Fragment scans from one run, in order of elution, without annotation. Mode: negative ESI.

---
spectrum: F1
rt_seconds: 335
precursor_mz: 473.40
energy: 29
mass: [205.19, 206.13, 267.13, 268.31, 416.37, 443.37, 444.36, 457.36, 458.38, 459.38, 473.29]
ab: [16, 3, 4, 1, 1, 2, 1, 13, 17, 4, 100]

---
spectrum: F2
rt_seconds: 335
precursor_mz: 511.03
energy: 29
mass: [152.97, 226.90, 281.29, 282.29, 283.32, 417.23]
ab: [5, 5, 100, 23, 3, 4]

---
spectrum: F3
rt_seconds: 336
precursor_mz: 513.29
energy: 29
mass: [253.13, 277.13]
ab: [10, 100]

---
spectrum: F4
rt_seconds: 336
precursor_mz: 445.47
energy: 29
mass: [190.95, 295.30, 313.25, 314.29, 331.23, 332.28, 415.37, 416.41, 427.41, 428.46]
ab: [13, 6, 100, 22, 19, 5, 41, 11, 17, 5]

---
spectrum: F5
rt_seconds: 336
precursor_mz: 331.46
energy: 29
mass: [313.32, 314.26, 331.33]
ab: [100, 25, 28]

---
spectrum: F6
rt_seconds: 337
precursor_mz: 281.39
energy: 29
mass: [96.93, 261.43, 263.22, 264.18, 281.22]
ab: [3, 4, 65, 13, 100]

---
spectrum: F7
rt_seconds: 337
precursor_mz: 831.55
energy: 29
mass: [241.01, 255.24, 256.29, 277.19, 297.14, 391.27, 392.34, 413.24, 553.29, 554.46, 571.39, 572.33, 575.25, 576.45, 699.72, 700.88, 741.72, 742.87]
ab: [17, 41, 4, 17, 13, 57, 9, 11, 100, 21, 24, 4, 25, 5, 49, 6, 46, 3]

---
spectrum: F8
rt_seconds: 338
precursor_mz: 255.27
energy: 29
mass: [165.07, 180.77, 209.04, 211.50, 212.16, 234.34, 237.28, 238.14, 255.15]
ab: [1, 1, 1, 1, 1, 1, 18, 2, 100]

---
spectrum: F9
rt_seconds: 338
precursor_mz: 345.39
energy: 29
mass: [313.31, 314.29, 331.35, 332.44]
ab: [100, 22, 30, 8]

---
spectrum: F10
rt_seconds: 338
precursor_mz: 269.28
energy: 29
mass: [119.09, 160.75, 171.11, 185.15, 187.14, 197.15, 209.13, 222.95, 225.18, 226.19, 237.12, 241.07, 250.30, 251.06, 252.08, 253.06, 269.19]
ab: [2, 3, 3, 3, 3, 3, 4, 3, 15, 5, 2, 2, 10, 61, 20, 4, 100]

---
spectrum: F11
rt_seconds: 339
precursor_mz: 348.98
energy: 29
mass: [287.28, 305.10, 314.12, 315.22, 316.27, 317.33, 331.24, 334.30]
ab: [3, 100, 5, 10, 74, 6, 3, 17]

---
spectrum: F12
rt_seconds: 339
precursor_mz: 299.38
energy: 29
mass: [253.14, 254.17, 281.21]
ab: [100, 20, 3]

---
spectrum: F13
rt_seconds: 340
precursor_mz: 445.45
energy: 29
mass: [190.98, 295.38, 313.29, 314.35, 331.34, 332.40, 415.31, 416.46, 427.45, 428.50]
ab: [12, 5, 100, 19, 19, 5, 39, 12, 14, 4]

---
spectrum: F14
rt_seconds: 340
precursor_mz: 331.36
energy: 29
mass: [313.30, 314.33, 331.26]
ab: [100, 22, 26]

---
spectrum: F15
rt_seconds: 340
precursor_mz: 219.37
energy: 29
mass: [132.94, 133.88, 135.00, 147.03, 147.98, 149.03, 160.96, 162.00, 162.94, 174.95, 176.00, 176.93, 189.12, 190.20, 205.04, 219.11]
ab: [35, 24, 5, 9, 26, 4, 10, 38, 6, 4, 11, 1, 1, 5, 5, 100]

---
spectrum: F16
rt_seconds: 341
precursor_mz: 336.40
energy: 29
mass: [96.92, 124.72, 149.82, 154.28, 217.05, 264.97, 265.90, 279.26, 280.31, 291.15, 292.22, 293.07, 296.13, 297.17, 299.11, 300.46, 303.01, 304.81, 308.62, 309.58, 315.42, 316.61, 317.43, 318.25, 319.43, 320.50, 333.33, 336.34]
ab: [7, 6, 7, 5, 4, 6, 3, 16, 3, 22, 12, 23, 4, 8, 16, 3, 5, 27, 8, 8, 36, 10, 100, 34, 78, 23, 11, 8]

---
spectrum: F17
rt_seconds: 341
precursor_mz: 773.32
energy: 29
mass: [277.10, 513.32, 641.76]
ab: [100, 8, 11]

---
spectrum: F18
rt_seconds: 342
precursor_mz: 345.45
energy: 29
mass: [313.27, 314.30, 331.34, 332.28]
ab: [100, 25, 29, 7]

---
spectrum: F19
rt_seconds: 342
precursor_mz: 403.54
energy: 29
mass: [148.93, 313.30, 314.31, 331.24, 332.27, 385.38, 387.38, 388.34]
ab: [10, 78, 16, 15, 4, 3, 100, 29]

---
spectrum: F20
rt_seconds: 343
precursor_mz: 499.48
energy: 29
mass: [169.07, 187.02, 243.03, 255.23, 256.32, 261.05, 262.14]
ab: [3, 16, 46, 100, 8, 79, 4]

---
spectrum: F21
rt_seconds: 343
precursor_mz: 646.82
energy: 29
mass: [237.21, 263.26, 264.26, 347.45, 364.53, 365.49, 366.46, 390.53, 391.50, 392.45, 406.47, 598.69, 599.76, 614.77, 615.77, 616.76, 617.76, 627.68, 628.72, 629.68]
ab: [5, 18, 3, 8, 27, 45, 11, 77, 19, 4, 13, 11, 5, 22, 12, 61, 24, 100, 53, 20]

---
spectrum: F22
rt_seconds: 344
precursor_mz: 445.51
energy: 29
mass: [191.08, 295.27, 313.24, 314.23, 331.25, 332.35, 415.34, 416.39, 427.49, 428.49]
ab: [12, 5, 100, 22, 20, 5, 39, 11, 15, 6]

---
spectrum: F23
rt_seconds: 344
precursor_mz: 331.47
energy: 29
mass: [313.38, 314.34, 331.31]
ab: [100, 21, 25]

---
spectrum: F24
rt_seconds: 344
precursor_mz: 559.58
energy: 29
mass: [427.41, 428.41]
ab: [100, 30]

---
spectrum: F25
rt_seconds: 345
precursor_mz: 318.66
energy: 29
mass: [218.95, 231.00, 275.19, 285.30, 286.23, 287.27, 297.48, 298.60, 299.65, 318.58]
ab: [4, 3, 6, 11, 4, 3, 8, 81, 17, 100]

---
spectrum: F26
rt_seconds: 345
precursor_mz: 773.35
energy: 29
mass: [277.19, 513.21, 537.24, 641.70]
ab: [100, 9, 6, 14]

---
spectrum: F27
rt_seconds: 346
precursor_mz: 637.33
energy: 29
mass: [263.25, 264.10, 316.54, 317.61, 318.64, 339.58, 341.40, 352.43, 353.40, 354.38, 368.29, 378.53, 379.51, 380.76, 382.57, 393.46, 394.49, 395.42, 398.24, 505.40, 506.50, 587.75, 588.95, 603.72, 605.13, 605.83, 606.76, 637.71]
ab: [4, 5, 4, 19, 32, 5, 3, 8, 18, 14, 4, 11, 22, 3, 3, 5, 6, 4, 4, 100, 53, 5, 6, 12, 9, 33, 8, 7]

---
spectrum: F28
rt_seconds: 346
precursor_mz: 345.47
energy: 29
mass: [313.30, 314.31, 331.24, 332.33]
ab: [100, 22, 29, 7]

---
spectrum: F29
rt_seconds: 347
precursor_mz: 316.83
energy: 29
mass: [174.10, 285.32, 296.50, 297.52, 298.51, 317.16]
ab: [4, 6, 5, 100, 7, 8]

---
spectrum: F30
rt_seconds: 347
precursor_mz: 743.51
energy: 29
mass: [255.26, 256.34, 277.19, 278.34, 391.20, 413.11, 414.31, 465.40, 483.22, 487.28, 488.41, 505.38, 506.33, 741.72, 743.67]
ab: [100, 11, 94, 13, 4, 49, 8, 5, 5, 31, 6, 23, 7, 13, 9]

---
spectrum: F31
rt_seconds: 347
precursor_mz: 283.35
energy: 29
mass: [265.15, 266.20, 283.29]
ab: [96, 19, 100]

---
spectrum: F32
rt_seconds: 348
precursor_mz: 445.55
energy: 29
mass: [190.95, 295.26, 313.33, 314.35, 331.34, 332.41, 415.42, 416.42, 427.43, 428.43]
ab: [13, 6, 100, 20, 18, 6, 39, 14, 15, 5]

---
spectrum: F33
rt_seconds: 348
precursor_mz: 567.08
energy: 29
mass: [283.35, 313.38, 476.71, 477.49, 478.67, 549.48, 550.45]
ab: [100, 5, 4, 12, 3, 17, 10]

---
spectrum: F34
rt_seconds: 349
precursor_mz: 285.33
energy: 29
mass: [266.29, 285.23]
ab: [100, 30]

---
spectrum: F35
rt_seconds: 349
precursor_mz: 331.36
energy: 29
mass: [313.35, 314.30, 331.34]
ab: [100, 21, 26]

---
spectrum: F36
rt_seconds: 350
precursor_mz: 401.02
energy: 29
mass: [133.02, 247.15, 255.29, 280.10, 283.42, 284.46, 302.34, 311.31, 312.40, 317.97, 337.28, 339.39, 343.53, 345.61, 353.75, 354.42, 356.15, 357.31, 358.37, 359.10, 369.77, 373.79, 380.78, 383.33, 385.38, 387.42, 391.30, 401.02]
ab: [10, 9, 8, 24, 100, 12, 11, 52, 8, 8, 11, 12, 18, 5, 7, 16, 29, 78, 16, 8, 10, 12, 8, 49, 18, 6, 8, 8]

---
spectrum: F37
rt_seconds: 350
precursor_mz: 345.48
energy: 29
mass: [313.36, 314.36, 331.28, 332.31]
ab: [100, 21, 28, 7]

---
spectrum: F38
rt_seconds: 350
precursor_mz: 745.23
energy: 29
mass: [249.06, 255.24, 277.16, 485.18, 513.06]
ab: [43, 6, 100, 5, 9]

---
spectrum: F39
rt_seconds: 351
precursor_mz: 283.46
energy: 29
mass: [239.09, 265.21, 266.34, 281.78, 283.31]
ab: [2, 72, 14, 2, 100]

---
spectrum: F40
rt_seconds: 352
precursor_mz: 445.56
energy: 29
mass: [190.92, 295.34, 313.30, 314.37, 331.27, 332.42, 415.38, 416.31, 427.46, 428.51]
ab: [11, 5, 100, 20, 18, 4, 40, 13, 14, 5]

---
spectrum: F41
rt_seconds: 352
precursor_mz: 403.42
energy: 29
mass: [148.76, 313.36, 314.31, 331.26, 332.21, 387.35, 388.33]
ab: [11, 80, 16, 16, 5, 100, 30]

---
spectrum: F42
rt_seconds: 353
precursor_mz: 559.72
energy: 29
mass: [427.50, 428.47]
ab: [100, 34]

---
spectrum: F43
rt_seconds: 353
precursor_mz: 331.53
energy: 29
mass: [313.19, 314.23, 331.25]
ab: [100, 24, 25]

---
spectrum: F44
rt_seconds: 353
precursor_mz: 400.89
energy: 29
mass: [227.17, 238.14, 255.27, 267.20, 271.09, 280.16, 282.31, 284.09, 311.23, 312.23, 315.28, 329.57, 339.08, 341.36, 343.18, 353.39, 354.66, 355.33, 356.22, 357.45, 358.68, 368.52, 369.49, 373.54, 381.34, 382.25, 383.56, 385.31]
ab: [14, 13, 11, 39, 20, 11, 34, 43, 63, 15, 9, 22, 11, 13, 16, 63, 31, 87, 32, 100, 12, 30, 28, 13, 27, 24, 98, 25]

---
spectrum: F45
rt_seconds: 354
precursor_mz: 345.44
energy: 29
mass: [313.32, 314.31, 331.26, 332.32]
ab: [100, 23, 29, 8]

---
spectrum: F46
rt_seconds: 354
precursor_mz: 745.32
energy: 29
mass: [249.21, 277.16, 485.21, 513.19]
ab: [46, 100, 6, 9]

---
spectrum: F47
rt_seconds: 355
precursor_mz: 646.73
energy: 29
mass: [237.31, 263.28, 347.49, 348.46, 364.40, 365.36, 366.41, 367.43, 390.46, 391.44, 392.48, 406.38, 407.46, 598.73, 599.78, 614.83, 615.96, 616.83, 617.85, 627.64, 628.67, 629.73]
ab: [5, 21, 11, 3, 29, 51, 13, 3, 84, 26, 7, 17, 4, 10, 5, 26, 18, 67, 32, 100, 51, 18]

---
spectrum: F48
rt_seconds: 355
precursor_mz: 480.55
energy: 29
mass: [408.67, 409.48, 410.44, 423.33, 424.38, 425.36, 437.33]
ab: [14, 100, 25, 7, 76, 21, 4]

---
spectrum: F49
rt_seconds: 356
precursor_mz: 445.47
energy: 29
mass: [190.94, 295.28, 313.24, 314.27, 331.32, 332.39, 415.39, 416.47, 427.38, 428.40]
ab: [12, 5, 100, 22, 19, 5, 39, 14, 15, 5]

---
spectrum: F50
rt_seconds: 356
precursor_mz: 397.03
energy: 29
mass: [131.10, 131.81, 172.92, 241.20, 255.29, 265.20, 282.30, 283.37, 335.33, 350.02, 351.17, 352.20, 353.06, 354.35, 366.28, 367.32, 369.44, 378.39, 379.42, 381.24, 397.38]
ab: [6, 5, 6, 16, 6, 4, 4, 7, 5, 4, 42, 20, 18, 4, 100, 40, 4, 6, 21, 6, 14]

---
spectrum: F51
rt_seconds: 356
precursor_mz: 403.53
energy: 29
mass: [148.88, 313.29, 314.31, 331.27, 332.25, 387.35, 388.36]
ab: [11, 78, 16, 17, 4, 100, 31]

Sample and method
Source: Nicotiana tabacum
Method: LC-MS negative ion mode, Thermo LTQ
Strain: White Burley
Material: leaf
Data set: M-CMV infected Nicotiana tabacum
Accession: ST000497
